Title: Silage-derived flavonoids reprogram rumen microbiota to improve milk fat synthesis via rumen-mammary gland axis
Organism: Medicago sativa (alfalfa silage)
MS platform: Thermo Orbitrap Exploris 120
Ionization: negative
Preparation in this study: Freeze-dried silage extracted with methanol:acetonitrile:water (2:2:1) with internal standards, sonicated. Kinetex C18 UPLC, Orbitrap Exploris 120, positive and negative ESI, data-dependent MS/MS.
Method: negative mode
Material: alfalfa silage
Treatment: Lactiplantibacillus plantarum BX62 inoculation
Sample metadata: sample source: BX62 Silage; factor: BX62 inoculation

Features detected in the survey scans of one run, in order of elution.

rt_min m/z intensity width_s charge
0.35 334.968 1.2e6 2 -
0.35 229.997 1.1e6 2 -
0.35 228.035 1.1e6 1 -
0.35 275.124 1.0e6 2 -
0.35 311.002 9.5e5 2 -
0.36 146.045 8.2e6 6 -
0.36 281.086 5.8e6 5 -
0.36 231.035 4.9e6 3 1
0.36 207.050 4.8e6 2 -
0.36 262.056 3.6e6 2 -
0.36 191.019 3.0e6 3 -
0.36 163.024 2.3e6 3 -
0.36 108.901 7.2e6 2 -
0.36 222.977 6.3e6 2 -
0.36 105.019 3.3e6 5 -
0.36 243.917 2.6e6 2 -
0.36 320.037 2.5e6 2 -
0.36 224.974 2.4e6 2 -
0.36 323.037 2.2e6 2 -
0.36 341.003 1.4e6 2 1
0.36 206.007 1.3e6 2 -
0.36 206.991 1.3e6 2 -
0.36 205.962 1.3e6 2 -
0.36 244.067 1.2e6 3 -
0.36 275.053 1.1e6 3 -
0.37 132.946 4.6e6 2 -
0.37 247.021 3.9e6 2 -
0.37 276.048 3.3e6 2 1
0.37 319.053 3.0e6 2 -
0.37 204.978 2.4e6 2 -
0.37 161.972 2.2e6 2 -
0.37 329.012 1.6e6 2 -
0.37 290.063 1.6e6 2 -
0.37 267.962 1.3e6 2 -
0.37 175.988 1.2e6 2 -
0.37 114.019 1.2e6 4 -
0.37 147.957 1.2e6 2 -
0.37 262.032 1.1e6 3 -
0.37 291.011 1.0e6 2 -
0.37 219.030 1.0e6 2 -
